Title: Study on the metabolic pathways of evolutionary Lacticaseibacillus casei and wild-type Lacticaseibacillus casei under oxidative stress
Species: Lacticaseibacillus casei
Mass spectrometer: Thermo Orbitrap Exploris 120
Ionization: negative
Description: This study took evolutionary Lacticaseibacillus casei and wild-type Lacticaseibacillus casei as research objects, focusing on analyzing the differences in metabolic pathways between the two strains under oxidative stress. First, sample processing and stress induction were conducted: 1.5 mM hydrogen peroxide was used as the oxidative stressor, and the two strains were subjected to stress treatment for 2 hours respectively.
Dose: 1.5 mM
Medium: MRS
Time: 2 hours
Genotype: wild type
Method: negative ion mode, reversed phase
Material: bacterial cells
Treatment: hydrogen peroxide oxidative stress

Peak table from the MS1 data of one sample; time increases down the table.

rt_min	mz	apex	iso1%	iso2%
2.91	532.2264	9.1e5	26	-
2.91	484.2418	7.8e5	-	-
2.91	538.2637	5.2e5	-	-
2.92	201.0883	1.3e6	11	-
2.92	881.3655	1.2e6	44	15
2.92	582.2897	1.1e6	24	-
2.92	637.2958	8.7e5	26	-
2.92	584.2562	7.2e5	62	-
2.92	941.4355	5.8e5	64	25
2.92	286.1775	5.8e5	-	-
2.92	767.3345	5.2e5	-	-
2.92	866.4030	4.2e5	71	-
2.92	259.1302	3.0e6	11	-
2.92	365.1598	1.3e6	14	28
2.92	457.2310	9.0e5	21	-
2.92	116.0718	4.6e5	-	-
2.92	159.0777	3.9e5	-	-
2.93	369.2145	2.6e6	17	-
2.93	485.2370	2.5e6	22	-
2.93	722.3965	1.7e6	41	10
2.93	582.3258	1.7e6	30	-
2.93	302.1360	1.4e6	13	-
2.93	580.2746	1.3e6	33	-
2.93	513.2321	1.1e6	24	-
2.93	341.1831	1.3e6	16	-
2.93	568.2745	1.3e6	25	-
2.93	909.3785	1.2e6	46	22
2.93	445.1941	6.5e5	20	-
2.94	341.1468	1.2e6	16	-
2.94	374.1571	8.2e5	19	-
2.94	728.3425	5.7e5	70	-
2.94	316.1518	5.3e5	-	-
2.94	976.4394	5.1e5	92	-
2.94	491.2367	4.5e5	-	-
2.94	274.1411	2.3e6	14	-
2.94	695.3009	1.1e6	-	-
2.94	389.0728	8.5e5	17	-
2.94	386.2045	7.9e5	19	-
2.94	752.3228	2.2e6	36	15
2.94	357.2508	7.8e5	27	-
2.94	657.2860	7.3e5	32	-
2.94	344.1829	6.6e5	-	-
2.94	825.3307	4.0e5	97	-
2.95	217.1196	1.8e6	11	-
2.95	570.2536	1.3e6	21	-
2.95	853.3707	1.0e6	-	-
2.95	330.1675	1.0e6	-	-
2.95	538.2277	6.7e5	22	-
2.95	502.2339	5.2e5	34	-
2.95	332.1466	1.9e6	16	-
2.95	493.2422	7.2e5	23	-
2.95	318.1673	4.4e5	-	-
2.96	284.1255	3.2e6	13	-
2.96	497.2731	1.3e6	26	-
2.96	688.3532	1.0e6	36	-
2.96	662.1888	8.4e5	52	-
2.96	710.3122	7.2e5	42	-
2.96	586.2487	7.1e5	-	-
2.96	455.2264	5.8e5	-	-
2.96	624.2645	5.0e5	-	-
2.96	320.1021	4.9e5	-	-
2.96	326.1361	4.6e5	-	-
2.96	349.1506	4.5e5	-	-
2.96	310.1775	4.2e5	-	-
2.96	544.2269	4.1e5	-	-
2.96	424.1840	1.5e6	21	-
2.96	371.1937	9.3e5	-	-
2.96	767.8411	7.2e5	78	-
2.96	611.2325	6.3e5	31	-
2.96	610.3315	5.9e5	25	-
2.96	625.3003	5.7e5	24	-
2.96	417.1994	4.6e5	-	-
2.96	469.2062	4.4e5	-	-
2.97	281.0815	6.9e5	-	-
2.97	600.2101	5.6e5	55	-
2.97	725.8093	5.2e5	52	-
2.97	470.2262	5.1e5	27	-
2.97	452.2516	4.2e5	-	-
2.97	749.3123	4.0e5	43	-
2.97	712.3280	2.3e6	41	9
2.97	754.3209	6.5e5	88	-
2.97	304.1306	5.2e5	-	-
2.97	651.3481	4.1e5	-	-
2.97	605.2588	3.9e5	-	-
2.98	508.1691	2.0e6	-	-
2.98	365.1468	1.1e6	14	-
2.98	383.2059	4.3e5	-	-
2.98	349.0807	2.0e6	14	-
2.98	300.1567	1.3e6	12	-
2.98	624.3005	1.2e6	-	-
2.98	398.2047	1.1e6	21	-
2.98	759.8286	6.2e5	88	-
2.98	378.1793	4.9e5	-	-
2.99	578.6891	1.8e6	44	-
2.99	416.1313	1.5e6	-	-
2.99	765.3549	1.2e6	42	-
2.99	576.2350	9.6e5	24	-
2.99	833.3827	7.5e5	54	-
2.99	373.1730	1.7e6	19	-
2.99	316.1517	1.7e6	13	-
2.99	628.2584	9.8e5	35	-
2.99	653.3634	5.7e5	40	-
2.99	788.3396	4.7e5	84	-
3.00	586.2849	3.1e6	28	5
3.00	227.1039	2.4e6	12	-
3.00	330.2037	1.9e6	14	-
3.00	288.1567	1.3e6	14	-
3.00	831.3576	1.1e6	-	-
3.00	526.2638	7.1e5	22	-
3.00	331.1623	5.6e5	-	-
3.00	802.8471	5.2e5	89	-
3.00	412.1842	5.0e5	-	-
3.00	579.2417	4.7e5	-	-
3.00	321.1096	4.0e5	-	-
3.00	275.1039	3.9e5	-	-
3.00	399.1888	1.4e6	25	-
3.00	364.1282	4.6e5	-	-
3.00	676.3077	4.1e5	-	-
3.01	920.4133	1.5e6	50	16
3.01	708.3333	1.0e6	38	-
3.01	446.1688	1.0e6	31	-
3.01	533.2105	7.0e5	-	-
3.01	584.2692	6.1e5	-	-
3.01	472.2054	5.0e5	-	-
3.01	773.3526	1.5e6	87	-
3.01	710.3487	1.4e6	34	-
3.01	831.8565	8.5e5	-	-
3.01	776.3597	4.5e5	38	-
3.02	754.3392	1.7e6	38	9
3.02	726.8231	1.6e6	73	-
3.02	719.3004	1.1e6	40	-
3.02	358.1985	1.1e6	17	-
3.02	821.3503	1.0e6	98	-
3.02	318.1100	5.5e5	-	-
3.02	74.8082	5.1e5	-	-
3.02	391.2089	7.6e5	22	-
3.02	389.0729	7.2e5	-	-
3.02	318.1674	6.9e5	-	-
3.02	971.9324	6.7e5	101	-
3.02	369.2144	6.4e5	21	-
3.02	397.2209	4.9e5	-	-
3.02	805.3510	4.8e5	40	-
3.02	438.2363	4.5e5	-	-
3.02	796.8464	4.3e5	86	-
3.02	356.1465	2.5e6	18	-
3.02	268.1782	1.5e6	-	-
3.02	632.3059	1.4e6	36	-
3.02	798.3644	1.2e6	36	11
3.02	948.9295	8.3e5	127	-
3.02	832.3556	5.9e5	-	-
3.03	936.4085	2.6e6	53	16
3.03	904.4191	1.2e6	48	18
3.03	797.4180	1.1e6	51	-
3.03	809.3824	9.6e5	32	-
3.03	866.4041	6.4e5	-	-
3.03	688.3176	5.6e5	-	-
3.03	718.8270	4.1e5	-	-
3.03	734.3492	2.8e6	36	9
3.03	509.1665	5.4e5	-	-
3.03	667.3069	5.3e5	29	-
3.03	169.0144	4.7e5	-	-
3.03	669.3224	4.5e5	-	-
3.04	451.6294	2.1e6	40	-
3.04	904.2666	1.7e6	40	15
3.04	283.1203	9.5e5	-	-
3.04	609.6674	7.3e5	46	-
3.04	893.3840	7.2e5	51	28
3.04	474.2213	5.8e5	21	-
3.04	300.1931	5.8e5	-	-
3.04	648.2741	2.9e6	32	10
3.04	302.1625	7.6e5	-	-
3.04	454.2674	5.7e5	-	-
3.04	545.1299	4.6e5	-	-
3.05	302.1361	2.0e6	-	-
3.05	751.8312	1.2e6	66	-
3.05	585.2719	7.1e5	-	-
3.05	973.4487	6.1e5	38	-
3.05	380.1464	4.6e5	-	-
3.05	767.3710	4.6e5	-	-
3.05	540.2792	4.0e5	-	-
3.05	321.1096	2.1e6	18	-
3.05	422.1572	1.9e6	20	-
3.05	275.1040	1.4e6	17	-
3.05	790.3384	4.6e5	-	-
3.06	851.4398	2.3e6	43	12
3.06	754.2881	1.7e6	67	-
3.06	734.3121	9.8e5	36	15
3.06	500.2361	5.0e5	-	-
3.06	654.1912	8.7e5	58	-
3.06	385.2095	6.4e5	-	-
3.06	484.2059	6.1e5	-	-
3.06	995.4448	4.9e5	49	-
3.06	930.4484	4.3e5	50	-
3.06	213.1247	4.0e5	-	-
3.07	677.2902	1.3e6	39	-
3.07	762.3081	7.4e5	43	-
3.07	308.1386	6.0e5	-	-
3.07	830.3880	5.4e5	88	-
3.07	528.2801	5.0e5	-	-
3.07	341.1831	2.0e6	16	-
3.07	783.3465	1.6e6	73	-
3.07	302.1724	1.1e6	-	-
3.07	596.3057	7.6e5	43	-
3.07	573.2516	6.1e5	32	-
3.07	145.0508	5.0e5	-	-
3.07	527.2851	4.6e5	-	-
3.07	933.4469	4.2e5	56	-
3.08	613.2961	2.7e6	35	-
3.08	258.1462	2.0e6	10	-
3.08	525.2686	1.7e6	28	-
3.08	543.2429	1.2e6	23	-
3.08	691.2800	1.1e6	35	-
3.08	628.2960	9.8e5	32	-
3.08	805.3874	6.0e5	-	-
3.08	590.2499	5.9e5	-	-
3.08	584.2691	5.7e5	-	-
3.08	335.1361	5.3e5	-	-
3.08	862.3698	5.3e5	39	-
3.08	516.2310	4.0e5	-	-
3.08	552.2795	2.5e6	28	-
3.08	470.1908	1.0e6	21	-
3.08	715.3278	8.4e5	41	-
3.08	251.1040	8.4e5	-	-
3.08	880.4195	7.7e5	55	-
3.08	681.3225	7.0e5	43	-
3.08	594.2899	5.3e5	30	-
3.08	360.1415	4.3e5	-	-
3.08	498.1374	4.1e5	37	-
3.08	434.2148	4.1e5	-	-
3.09	780.3200	1.3e6	61	-
3.09	598.2846	1.3e6	25	-
3.09	559.2742	1.3e6	22	-
3.09	350.1359	1.0e6	22	-
3.09	215.1039	9.7e5	-	-
3.09	917.3722	8.1e5	102	-
3.09	421.1852	7.2e5	-	-
3.09	631.1883	6.8e5	53	-
3.09	569.6840	5.6e5	46	-
3.09	439.2203	5.5e5	-	-
3.09	793.3871	5.5e5	-	-
3.09	401.1123	4.8e5	-	-
3.09	399.1528	4.4e5	-	-
3.09	559.2385	4.1e5	-	-
3.09	470.2259	1.7e6	23	-
3.09	341.1468	1.0e6	14	-
3.09	835.3992	6.9e5	36	-
3.09	740.3604	6.4e5	-	-
3.09	743.8327	5.2e5	33	-
3.09	843.3694	5.1e5	104	-
3.09	655.3061	4.9e5	-	-
3.09	428.1785	4.1e5	-	-
3.09	278.1149	2.3e6	15	-
3.09	513.2321	2.0e6	19	-
3.09	729.3042	1.6e6	34	10
3.09	728.3232	1.6e6	-	-
3.09	499.2527	1.4e6	25	-
3.09	676.3074	9.8e5	29	-
3.09	298.1411	9.7e5	-	-
3.09	806.3823	9.3e5	74	-
3.09	292.1305	7.3e5	-	-
3.09	977.4344	6.5e5	77	25
3.09	343.1300	6.3e5	-	-
3.09	852.3834	5.2e5	77	-
3.09	84.7052	4.7e5	-	-
3.09	400.2205	4.7e5	-	-
3.09	456.2462	4.5e5	-	-
3.10	517.2273	2.7e6	27	-
3.10	346.1621	2.1e6	20	-
3.10	344.1828	1.8e6	-	-
3.10	633.7910	1.6e6	67	-
3.10	853.3704	1.2e6	42	25
3.10	459.6267	1.0e6	38	-
3.10	223.0726	8.2e5	-	-
3.10	778.3757	6.1e5	40	-
3.10	281.0815	1.4e6	-	-
3.10	397.1741	9.4e5	-	-
3.10	180.0668	8.7e5	-	-
3.10	560.2575	6.0e5	40	-
3.10	290.0885	5.4e5	-	-
3.10	776.3372	5.1e5	104	-
3.10	743.2519	4.7e5	-	-
3.10	672.2825	4.1e5	-	-
3.11	229.1559	2.7e6	13	-
3.11	375.1887	1.2e6	17	-
3.11	901.3774	1.1e6	89	-
3.11	949.4401	9.7e5	71	-
3.11	348.1202	8.7e5	-	-
3.11	322.1413	7.2e5	-	-
3.11	318.1673	6.2e5	-	-
3.11	617.2613	5.5e5	44	-
3.11	345.1769	5.3e5	-	-
3.11	590.2699	5.3e5	-	-
3.11	359.0620	5.0e5	-	-
3.11	847.3318	4.6e5	-	-
3.11	574.2749	4.6e5	32	-
3.11	508.1689	4.4e5	-	-
3.11	799.3601	4.3e5	43	-
3.11	806.3337	2.7e6	42	13
3.11	658.3052	8.6e5	39	-
3.11	800.8306	7.2e5	88	-
3.11	657.3221	6.3e5	-	-
3.11	780.8491	6.2e5	52	-
3.11	383.1459	4.5e5	-	-
3.12	992.3970	1.6e6	46	17
3.12	556.2744	1.4e6	-	-
3.12	286.1775	1.0e6	-	-
3.12	549.2797	8.0e5	32	-
3.12	724.3648	7.8e5	39	-
3.12	336.1569	7.1e5	-	-
3.12	332.1258	7.0e5	-	-
3.12	358.1986	6.8e5	-	-
3.12	464.1928	6.2e5	-	-
3.12	389.1929	5.7e5	-	-
3.12	308.1255	4.9e5	-	-
3.12	893.9010	4.2e5	100	-
3.13	501.2321	2.1e6	20	-
3.13	624.3004	1.8e6	33	-
3.13	611.3166	1.5e6	26	-
3.13	557.2570	7.4e5	25	-
3.13	865.8850	4.9e5	118	-
3.13	680.7942	3.9e5	-	-
3.13	826.3594	1.7e6	40	14
3.13	640.2953	1.6e6	35	-
3.13	501.1639	5.4e5	-	-
3.13	573.2515	5.1e5	-	-
3.13	366.1673	4.4e5	-	-
3.13	525.2324	4.2e5	-	-
3.14	582.2534	3.2e6	28	-
3.14	258.1462	2.8e6	12	-
3.14	259.1302	8.2e5	-	-
3.14	357.2508	6.7e5	-	-
3.14	667.3426	6.4e5	42	-
3.14	314.1361	6.0e5	-	-
3.14	815.8364	4.5e5	64	-
3.14	201.1246	4.5e5	-	-
3.14	355.1624	1.5e6	14	-
3.14	750.3059	8.4e5	41	-
3.14	752.3583	5.9e5	-	-
3.14	602.2804	5.4e5	-	-
3.14	300.1932	5.3e5	-	-
3.14	875.4292	4.6e5	56	-
3.15	456.1743	1.2e6	27	-
3.15	394.1621	7.5e5	43	-
3.15	535.2268	6.3e5	-	-
3.15	792.8331	5.5e5	42	-
3.15	371.1938	5.5e5	-	-
3.15	775.3501	5.4e5	75	-
3.15	309.1095	4.1e5	-	-
3.15	526.2639	1.8e6	20	-
3.15	374.1728	9.7e5	20	-
3.15	403.1837	8.3e5	16	-
3.15	387.1890	7.2e5	-	-
3.15	293.1509	4.9e5	-	-
3.15	727.3270	4.7e5	-	-
3.15	989.4352	4.3e5	-	-
3.16	330.1674	2.0e6	19	-
3.16	302.1724	1.5e6	20	-
3.16	610.2492	7.0e5	33	-
3.16	372.2139	6.9e5	-	-
3.16	736.3648	5.6e5	49	-
3.16	568.2386	5.3e5	-	-
3.16	540.2305	5.1e5	-	-
3.16	515.2474	4.2e5	-	-
3.16	551.6876	2.6e6	47	-
3.16	682.2585	2.0e6	33	-
3.16	288.1568	1.8e6	-	-
3.16	320.1618	1.5e6	19	-
3.16	183.1140	7.7e5	-	-
3.16	263.0806	7.0e5	-	-
3.16	788.8479	6.5e5	85	-
3.16	334.1414	6.4e5	-	-
3.16	560.2610	6.1e5	-	-
3.16	324.1306	5.9e5	-	-
3.16	431.1952	5.0e5	-	-
3.16	793.3351	4.7e5	49	-
3.16	660.3128	4.2e5	-	-
3.16	498.2568	4.0e5	-	-
3.16	512.2728	3.9e5	-	-
3.16	614.2797	3.0e6	25	8
3.16	841.3781	2.4e6	86	-
3.16	460.2052	1.1e6	48	-
3.16	373.2088	9.3e5	-	-
3.16	629.2794	6.5e5	35	-
3.16	552.2428	5.5e5	-	-
3.16	516.2693	4.4e5	-	-
3.16	332.1831	4.2e5	-	-
3.16	226.1199	4.0e5	-	-
3.16	443.2333	4.0e5	-	-
3.17	762.3506	2.7e6	45	15
3.17	638.2802	2.1e6	28	-
3.17	378.1672	1.3e6	22	-
3.17	161.0821	9.6e5	-	-
3.17	292.1306	7.8e5	-	-
3.17	541.2272	6.4e5	-	-
3.17	420.1418	5.8e5	-	-
3.17	589.2603	5.6e5	64	-
3.17	265.1196	4.2e5	-	-
3.17	443.2144	4.1e5	-	-
3.17	273.1095	4.1e5	-	-
3.17	668.2903	4.0e5	56	-
